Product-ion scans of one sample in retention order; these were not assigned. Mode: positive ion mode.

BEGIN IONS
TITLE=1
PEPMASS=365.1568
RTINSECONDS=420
95.053 18
122.970 17
126.000 18
141.021 20
147.067 17
152.061 18
153.068 18
187.024 25
200.139 17
210.070 18
222.831 18
229.070 24
243.098 22
251.048 100
252.050 38
269.062 23
282.141 21
285.135 16
287.132 16
300.149 16
301.142 16
303.145 30
END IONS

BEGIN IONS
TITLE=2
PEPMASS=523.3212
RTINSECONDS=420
110.069 7
131.088 7
133.086 9
135.115 7
143.111 8
161.095 6
177.112 11
210.157 5
223.157 6
269.947 7
271.264 10
327.202 14
371.264 9
412.977 5
443.334 100
444.336 20
471.340 6
509.403 75
510.404 14
521.211 11
521.324 7
521.458 6
END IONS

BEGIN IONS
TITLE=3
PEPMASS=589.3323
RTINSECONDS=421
137.096 43
142.938 37
145.125 46
146.097 46
166.090 52
173.101 37
207.135 41
233.072 39
245.078 37
280.111 35
325.208 33
334.719 39
361.088 39
381.295 39
469.342 39
470.367 35
510.432 39
546.322 54
569.377 100
569.458 39
575.327 35
586.492 37
END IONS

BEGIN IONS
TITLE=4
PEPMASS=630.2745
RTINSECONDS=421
141.108 40
166.092 39
221.138 46
229.212 40
254.105 35
261.114 81
285.218 40
285.279 37
294.179 40
317.179 35
326.157 40
327.757 35
349.765 37
386.195 37
467.321 35
488.367 49
494.304 46
547.364 37
563.321 37
622.929 65
623.441 100
623.945 67
END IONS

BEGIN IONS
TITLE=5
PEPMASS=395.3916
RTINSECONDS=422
107.068 5
107.086 5
117.072 4
127.150 5
129.071 5
133.086 20
145.101 5
147.117 4
159.117 10
177.113 14
183.211 6
195.122 83
196.125 11
227.234 6
241.194 9
255.210 8
271.263 5
272.264 5
333.304 5
377.326 100
378.330 37
393.344 4
END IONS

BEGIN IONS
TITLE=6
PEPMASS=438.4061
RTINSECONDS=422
110.990 4
133.086 28
151.096 8
177.111 14
183.209 7
185.082 4
221.136 7
227.233 5
239.150 56
240.151 17
241.150 8
255.218 4
271.261 15
272.260 6
310.154 7
311.139 4
374.205 4
377.324 6
421.352 100
422.354 37
423.355 8
424.363 7
END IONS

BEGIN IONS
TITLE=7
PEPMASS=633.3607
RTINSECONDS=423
138.090 33
142.937 44
150.942 32
162.119 33
203.087 35
222.119 36
265.102 51
267.171 35
287.151 35
311.257 44
333.230 33
355.275 33
513.378 100
622.231 33
622.932 84
623.440 100
625.422 47
629.219 37
630.239 48
630.431 39
631.247 39
631.431 57
END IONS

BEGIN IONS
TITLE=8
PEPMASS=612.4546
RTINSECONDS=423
155.104 10
173.140 11
177.111 12
221.131 9
248.241 9
311.254 13
325.204 15
326.210 15
350.929 10
395.368 50
396.373 49
397.372 9
462.041 10
531.388 100
532.390 22
575.413 10
601.420 15
609.437 96
609.669 10
609.940 54
610.438 29
610.945 23
END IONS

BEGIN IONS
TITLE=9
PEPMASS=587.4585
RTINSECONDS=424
102.068 14
124.082 15
131.072 43
133.085 24
177.112 18
244.170 15
253.161 14
259.086 16
274.180 14
289.166 15
311.251 36
382.274 20
472.315 15
509.404 35
510.405 28
511.419 20
570.906 15
578.909 100
579.406 50
579.900 14
581.390 22
585.380 22
END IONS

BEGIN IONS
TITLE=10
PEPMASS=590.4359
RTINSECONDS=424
146.135 10
177.113 10
221.142 11
230.152 12
239.151 10
255.221 10
285.268 10
305.143 10
336.193 12
337.103 16
411.353 17
509.404 40
509.442 20
578.909 25
579.409 18
579.911 18
581.891 13
586.877 13
587.423 68
587.926 100
588.423 46
588.932 17
END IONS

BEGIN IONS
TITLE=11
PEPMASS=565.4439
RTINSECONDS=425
133.086 14
134.091 14
179.118 14
221.139 15
229.109 14
241.135 16
288.140 14
297.170 14
313.275 14
333.186 16
367.181 17
492.034 15
527.354 14
534.895 14
535.797 18
544.396 14
556.900 100
557.399 67
557.905 23
558.387 20
559.880 34
563.395 34
END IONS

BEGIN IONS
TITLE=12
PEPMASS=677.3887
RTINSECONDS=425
107.086 32
126.070 25
129.079 25
150.101 28
163.072 29
171.118 32
189.102 29
239.081 29
243.143 30
275.007 28
283.109 39
309.131 54
337.105 77
338.109 29
354.203 27
359.899 29
365.138 78
397.307 28
506.252 29
557.404 100
558.401 28
675.476 34
END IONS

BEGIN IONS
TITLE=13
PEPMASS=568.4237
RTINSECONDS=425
124.084 15
133.086 33
141.113 11
182.092 13
229.164 12
283.187 12
283.723 14
377.215 19
383.287 11
393.800 13
450.271 14
472.791 13
475.198 14
556.901 19
557.400 41
557.901 38
559.369 23
559.877 20
565.408 56
565.913 100
566.410 76
566.911 27
END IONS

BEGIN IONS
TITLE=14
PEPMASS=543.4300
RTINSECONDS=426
115.087 12
133.086 21
144.078 12
227.131 11
295.691 13
296.187 11
333.187 12
350.273 14
382.243 11
393.796 13
394.297 16
405.757 11
436.770 17
514.499 14
534.883 100
535.388 72
535.891 30
537.368 26
537.450 11
537.868 16
541.297 15
541.460 17
END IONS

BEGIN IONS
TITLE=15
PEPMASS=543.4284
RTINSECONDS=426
87.045 11
102.067 10
133.086 29
134.093 10
155.101 10
177.112 13
221.135 13
249.914 10
286.210 10
296.201 10
329.299 14
333.182 12
339.721 12
436.767 14
532.351 10
534.886 100
535.386 66
535.888 38
536.385 13
537.366 30
537.865 16
541.356 19
END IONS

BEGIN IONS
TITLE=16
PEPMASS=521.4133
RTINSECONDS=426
102.072 10
103.069 11
133.087 33
208.140 11
265.156 11
274.714 11
295.690 12
333.190 15
353.213 11
356.257 10
414.765 15
415.774 15
417.356 10
512.870 100
513.002 15
513.374 41
513.493 10
513.878 17
514.363 14
515.347 25
515.849 21
519.313 16
END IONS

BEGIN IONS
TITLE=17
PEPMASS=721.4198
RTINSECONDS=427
99.081 25
123.078 26
142.942 23
177.110 22
189.039 22
239.083 24
281.127 20
283.117 42
309.129 22
313.208 22
341.228 22
365.135 36
387.246 20
415.227 20
415.372 30
444.304 31
557.399 27
601.427 100
602.429 72
621.448 33
641.482 28
719.438 38
END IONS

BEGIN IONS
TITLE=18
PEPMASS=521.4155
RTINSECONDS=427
102.067 11
125.137 7
133.087 17
177.110 11
184.180 6
192.146 7
265.168 8
285.282 8
286.289 7
377.210 14
406.245 18
414.764 10
417.742 10
484.336 8
504.353 8
512.871 100
513.371 50
513.876 24
514.378 9
515.351 32
515.853 14
516.355 8
END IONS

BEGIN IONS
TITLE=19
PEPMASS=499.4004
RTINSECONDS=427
95.049 6
102.064 10
133.086 9
177.110 10
196.224 7
252.172 8
261.115 6
265.168 11
333.188 10
371.789 10
374.262 7
384.239 9
451.803 8
483.844 6
490.859 100
491.359 38
491.864 18
492.361 8
493.336 42
493.834 16
497.294 7
497.362 21
END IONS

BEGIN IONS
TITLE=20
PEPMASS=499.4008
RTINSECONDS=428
89.060 4
133.088 19
177.112 12
195.926 4
199.126 7
265.168 5
285.282 7
317.701 6
384.736 5
385.251 5
392.747 7
393.251 6
395.226 7
482.340 4
490.858 100
491.359 53
491.863 15
492.362 5
493.337 38
493.838 20
494.334 7
497.357 10
END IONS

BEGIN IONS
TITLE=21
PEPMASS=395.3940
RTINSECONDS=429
105.069 67
107.084 28
117.070 28
119.084 25
129.070 27
130.081 22
131.083 30
132.090 24
133.100 48
144.092 27
145.100 96
147.117 52
159.115 100
173.131 26
199.148 33
201.167 33
213.163 41
215.182 37
241.193 61
255.207 42
275.270 58
287.274 29
END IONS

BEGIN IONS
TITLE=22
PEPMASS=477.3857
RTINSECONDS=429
89.060 7
124.085 8
128.152 7
133.085 21
162.986 10
243.150 8
274.183 8
276.156 7
317.225 7
370.733 15
373.215 13
373.713 11
441.329 10
457.176 8
460.839 10
468.847 100
469.344 62
469.850 40
470.346 19
471.323 37
471.822 22
472.321 15
END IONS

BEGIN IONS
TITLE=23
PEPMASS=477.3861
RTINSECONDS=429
133.088 9
221.142 8
227.177 5
240.108 5
243.154 5
285.272 12
318.192 5
329.304 8
353.215 6
370.728 5
371.225 5
373.208 11
373.716 7
374.216 8
468.843 100
469.344 25
469.848 28
470.352 7
471.324 24
471.823 24
472.326 16
475.389 6
END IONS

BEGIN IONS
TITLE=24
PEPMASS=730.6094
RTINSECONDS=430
110.953 20
115.111 38
117.085 18
138.087 19
173.123 20
173.152 100
174.156 20
191.105 19
200.114 17
231.195 39
285.843 22
291.206 20
294.189 17
310.172 19
382.258 18
385.139 20
398.167 18
403.281 20
414.384 20
616.176 20
713.536 27
714.552 47
END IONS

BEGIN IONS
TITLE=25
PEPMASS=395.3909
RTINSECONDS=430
105.069 22
107.085 22
117.069 33
119.086 34
131.085 48
133.101 100
136.122 17
145.100 80
147.117 59
159.117 77
173.134 30
199.149 23
201.164 25
213.160 22
227.180 23
241.196 23
255.212 32
275.274 37
287.272 27
289.291 20
308.143 17
329.318 22
END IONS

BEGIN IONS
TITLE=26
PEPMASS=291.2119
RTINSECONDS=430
90.045 3
103.054 13
105.071 3
118.041 6
119.045 3
121.066 3
133.064 20
134.067 6
161.060 100
162.061 8
163.064 4
178.054 3
179.069 24
180.074 10
275.203 3
289.295 3
END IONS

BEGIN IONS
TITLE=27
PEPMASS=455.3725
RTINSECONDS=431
133.086 17
141.116 11
166.090 16
199.127 7
221.136 15
243.150 7
269.225 7
298.168 9
325.297 12
326.289 7
327.764 12
340.207 13
348.722 29
350.281 15
351.204 15
438.318 8
438.820 12
446.831 100
447.333 75
447.834 26
449.312 32
449.811 29
END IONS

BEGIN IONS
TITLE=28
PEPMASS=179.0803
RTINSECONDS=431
89.039 3
90.049 4
96.975 3
101.035 3
104.060 3
105.071 4
118.041 12
119.051 4
133.064 17
133.105 3
134.068 3
135.944 3
137.059 6
143.997 3
160.193 4
161.059 100
162.063 15
END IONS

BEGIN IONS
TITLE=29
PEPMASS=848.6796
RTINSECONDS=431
97.065 18
101.058 15
131.072 18
133.087 29
161.114 14
177.120 35
196.076 14
227.197 16
245.938 14
278.174 19
285.272 17
296.122 17
307.133 15
329.308 15
472.942 16
615.426 21
736.465 15
808.001 17
831.601 100
832.605 43
833.605 23
845.569 17
END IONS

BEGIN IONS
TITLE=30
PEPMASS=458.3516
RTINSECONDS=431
201.091 18
285.278 23
333.193 17
340.714 16
341.713 18
349.231 18
351.207 39
351.699 32
393.216 21
437.229 34
439.339 25
446.831 51
447.330 81
447.835 28
448.816 18
449.308 100
449.811 61
450.319 27
450.817 31
455.342 22
455.856 28
456.346 31
END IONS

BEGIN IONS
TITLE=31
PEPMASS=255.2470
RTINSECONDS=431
95.085 20
97.066 21
107.084 38
109.099 26
111.081 23
111.116 19
121.100 35
123.117 19
125.096 23
125.135 23
135.116 42
139.111 44
149.132 55
153.127 19
163.149 66
167.143 20
177.163 28
181.157 30
219.211 100
220.214 34
237.221 52
238.223 17
END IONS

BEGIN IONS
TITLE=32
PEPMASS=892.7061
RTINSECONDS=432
93.072 36
133.085 60
146.978 34
159.982 31
211.031 34
239.225 39
310.151 30
311.293 34
375.848 31
427.209 39
439.306 30
449.288 31
464.339 30
619.418 33
638.420 100
639.426 93
641.426 37
643.432 31
648.819 34
861.570 31
875.628 85
876.631 48
END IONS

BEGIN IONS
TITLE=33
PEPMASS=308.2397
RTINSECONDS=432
91.056 7
103.053 7
105.071 11
108.001 11
118.041 28
118.078 10
133.065 23
134.068 5
135.048 10
137.975 8
153.129 7
161.059 68
161.099 21
162.060 12
179.069 100
180.073 14
196.018 7
275.182 8
291.190 7
END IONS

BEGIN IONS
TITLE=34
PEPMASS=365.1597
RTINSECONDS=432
139.030 61
165.092 100
171.978 65
183.986 81
195.122 65
198.044 74
243.100 65
272.044 71
276.817 71
322.269 58
340.953 71
345.188 65
347.304 68
END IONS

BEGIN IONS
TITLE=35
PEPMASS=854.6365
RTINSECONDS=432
112.084 49
157.081 47
161.063 56
209.103 53
222.137 47
227.232 47
239.089 49
245.935 47
265.127 60
337.171 51
353.263 56
355.196 49
357.214 49
521.406 82
523.380 47
524.394 56
556.401 49
764.150 51
850.639 100
851.536 51
851.639 96
852.657 51
END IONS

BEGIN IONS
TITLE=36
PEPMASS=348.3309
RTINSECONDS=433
95.083 6
109.099 10
123.115 7
125.132 11
133.087 6
142.080 7
152.039 6
154.016 6
161.131 5
167.134 6
221.226 10
239.238 71
240.142 6
240.239 24
257.244 25
258.252 7
275.280 6
313.275 100
314.278 30
315.288 10
331.283 7
332.297 6
END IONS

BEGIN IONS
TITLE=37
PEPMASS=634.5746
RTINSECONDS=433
169.070 4
200.139 2
243.142 3
244.151 2
255.146 2
274.213 2
301.213 3
304.262 31
305.266 9
329.219 3
353.266 100
354.270 29
355.268 4
413.261 2
550.365 2
632.456 2
END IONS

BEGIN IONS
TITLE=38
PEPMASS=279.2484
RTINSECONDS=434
100.075 21
107.084 20
109.101 28
111.117 26
114.091 23
121.101 27
123.117 17
125.096 17
135.080 30
135.117 26
149.023 19
149.132 28
151.148 18
156.137 26
163.149 17
177.163 17
191.179 19
198.182 17
219.210 25
226.215 17
247.241 87
265.251 100
END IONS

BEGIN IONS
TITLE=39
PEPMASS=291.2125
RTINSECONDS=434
103.053 4
105.069 2
118.040 7
133.065 19
161.060 100
162.063 12
179.070 47
180.074 7
END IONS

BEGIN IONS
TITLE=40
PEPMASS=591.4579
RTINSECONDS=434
301.214 6
304.261 12
305.267 3
313.182 2
411.362 100
412.366 24
413.370 5
429.375 14
430.377 5
END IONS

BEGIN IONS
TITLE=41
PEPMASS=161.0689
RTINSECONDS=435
89.039 14
103.054 11
105.036 29
115.964 9
116.974 13
118.038 57
121.064 13
133.065 100
134.061 14
END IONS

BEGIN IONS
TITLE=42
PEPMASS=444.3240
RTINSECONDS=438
95.087 8
105.071 7
108.088 7
123.114 7
133.086 12
134.089 8
151.096 44
201.167 7
203.132 7
231.052 7
235.174 9
313.277 6
319.151 7
347.317 100
348.316 30
349.323 19
384.194 6
397.276 7
424.392 7
426.385 10
441.309 7
442.145 7
END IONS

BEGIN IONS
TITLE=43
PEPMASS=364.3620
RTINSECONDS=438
104.050 13
105.032 10
106.036 10
151.050 9
151.095 37
152.100 13
177.070 13
179.084 8
182.092 6
203.073 25
204.080 34
205.081 9
206.085 8
232.075 100
233.079 18
250.086 48
251.090 21
265.189 9
299.203 8
317.195 6
347.337 7
348.275 7
END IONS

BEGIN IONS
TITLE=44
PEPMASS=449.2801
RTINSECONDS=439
125.096 4
177.089 3
204.025 3
229.197 3
239.150 3
246.139 2
247.233 2
251.125 5
253.136 3
296.061 3
309.018 2
347.319 3
348.322 2
349.321 3
350.326 2
369.298 100
370.301 27
371.302 4
412.363 5
435.367 4
442.086 3
447.299 2
END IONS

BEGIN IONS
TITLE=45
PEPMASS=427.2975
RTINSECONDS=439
113.974 3
115.055 3
151.096 20
188.128 4
234.050 3
276.278 2
295.035 4
296.148 3
299.185 5
330.227 3
347.318 25
348.320 4
384.194 100
385.197 35
386.194 8
387.198 4
402.207 8
403.185 2
411.171 6
411.318 2
412.173 4
427.301 25
END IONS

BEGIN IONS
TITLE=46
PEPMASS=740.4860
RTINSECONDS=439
105.031 5
129.033 3
203.070 4
204.081 13
205.079 2
206.094 4
232.075 75
233.079 19
250.005 3
250.086 85
251.090 14
362.211 32
363.214 9
364.216 3
377.296 2
379.237 14
380.239 6
380.283 2
384.195 100
385.196 4
402.203 2
END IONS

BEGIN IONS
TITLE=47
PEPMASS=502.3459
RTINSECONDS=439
97.065 5
111.085 6
112.087 23
139.077 5
141.113 100
142.117 5
143.125 7
149.092 5
161.100 5
163.113 6
187.155 6
213.112 5
286.247 5
298.076 6
299.017 5
303.056 6
318.217 7
342.688 6
381.101 6
464.806 6
483.232 5
499.322 6
END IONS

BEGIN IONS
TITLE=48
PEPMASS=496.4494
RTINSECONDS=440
117.090 8
125.134 4
133.086 21
163.075 6
177.113 17
195.120 4
197.227 8
221.136 8
222.143 6
228.240 3
265.167 5
283.173 46
284.182 12
285.277 9
286.283 7
329.301 10
413.314 4
435.362 11
445.184 4
479.393 100
480.396 42
481.400 5
END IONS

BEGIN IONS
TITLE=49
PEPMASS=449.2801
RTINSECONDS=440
91.052 5
96.051 4
99.044 4
107.083 4
115.050 5
143.111 5
149.133 4
156.105 4
177.001 4
197.187 4
223.145 4
239.147 18
260.046 4
263.240 4
349.333 4
369.297 100
370.300 28
384.204 4
397.306 4
415.329 5
435.366 15
447.313 6
END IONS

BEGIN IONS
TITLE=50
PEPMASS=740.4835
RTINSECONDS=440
105.030 8
187.149 5
204.081 17
205.087 6
232.074 67
233.078 10
243.161 6
250.086 98
251.089 21
272.067 6
301.118 6
345.199 5
362.211 19
363.215 6
379.238 24
379.278 30
380.242 6
380.284 17
381.273 6
384.193 100
385.195 18
738.476 6
END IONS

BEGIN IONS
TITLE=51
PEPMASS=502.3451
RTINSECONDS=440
107.088 7
109.103 8
112.086 21
115.961 7
141.114 100
142.087 7
142.115 7
156.095 7
172.972 7
220.091 7
239.102 8
257.258 7
334.152 13
340.017 7
387.226 7
399.171 7
421.142 7
422.158 7
482.386 10
483.406 10
499.197 7
499.383 16
END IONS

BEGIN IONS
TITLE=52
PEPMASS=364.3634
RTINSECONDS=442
103.079 10
131.001 12
133.086 60
135.092 9
141.166 9
151.096 100
152.099 10
192.085 10
203.781 9
204.076 10
229.188 10
232.079 20
241.246 12
271.272 19
285.281 13
303.219 11
329.303 9
347.315 98
348.079 10
348.319 25
349.328 10
END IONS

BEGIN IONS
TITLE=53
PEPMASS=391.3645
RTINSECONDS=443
107.070 7
113.131 7
131.067 5
133.086 79
134.088 8
151.097 13
155.177 7
177.112 21
178.115 4
195.123 100
195.178 4
196.125 7
197.128 5
197.228 10
198.233 5
285.282 9
286.281 7
295.261 21
296.262 5
347.315 14
348.316 7
377.328 4
END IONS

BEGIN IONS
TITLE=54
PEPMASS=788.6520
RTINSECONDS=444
115.111 48
133.085 33
173.153 97
174.163 53
175.134 28
215.163 33
221.142 27
231.196 88
233.171 28
289.237 100
305.161 27
311.293 32
387.019 33
438.182 33
447.263 29
447.297 29
519.924 28
559.369 28
566.633 29
771.581 79
772.592 52
786.323 36
END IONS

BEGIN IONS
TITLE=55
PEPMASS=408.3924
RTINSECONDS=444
107.070 3
111.116 4
117.090 3
133.085 18
151.099 4
155.183 3
177.113 13
195.123 48
196.127 2
197.227 4
241.252 2
251.043 2
285.277 9
329.302 3
347.316 6
367.185 5
391.342 100
392.345 32
393.349 6
END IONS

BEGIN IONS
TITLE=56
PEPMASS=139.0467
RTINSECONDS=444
107.075 5
112.086 8
121.028 100
122.034 12
END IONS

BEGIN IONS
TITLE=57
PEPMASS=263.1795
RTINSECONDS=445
107.049 6
121.029 73
122.031 14
125.132 12
139.039 100
139.083 5
140.040 15
191.108 8
209.149 7
257.166 8
261.109 15
END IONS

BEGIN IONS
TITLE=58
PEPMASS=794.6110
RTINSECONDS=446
118.094 49
137.024 49
161.128 49
173.150 49
174.154 60
189.036 51
219.173 51
283.261 47
365.133 71
378.211 58
387.168 49
389.248 47
457.331 49
483.284 56
503.817 51
563.370 69
704.987 53
756.547 51
774.590 49
781.416 49
790.614 100
791.619 100
END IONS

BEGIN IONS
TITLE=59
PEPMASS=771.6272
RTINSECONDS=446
115.112 17
116.116 12
117.089 21
157.127 10
159.138 14
171.113 7
173.154 100
175.132 15
231.195 27
232.201 8
233.170 6
249.210 11
289.238 19
290.239 8
291.220 9
309.223 10
337.096 7
347.272 9
397.195 7
463.360 7
476.829 7
599.453 7
END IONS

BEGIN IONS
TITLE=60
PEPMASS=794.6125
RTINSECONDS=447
115.112 33
139.007 34
263.085 33
283.171 36
283.261 55
331.216 33
341.228 34
342.092 38
367.101 33
389.249 48
411.274 34
479.350 33
540.279 38
569.306 33
660.432 34
679.451 34
725.821 36
781.524 57
790.614 100
791.613 52
792.614 38
792.963 34
END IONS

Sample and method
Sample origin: Homo sapiens
Instrument: maXis
Study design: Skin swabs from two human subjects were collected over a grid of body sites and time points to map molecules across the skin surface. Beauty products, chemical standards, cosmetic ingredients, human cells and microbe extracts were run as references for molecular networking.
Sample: material: skin swab
Dataset: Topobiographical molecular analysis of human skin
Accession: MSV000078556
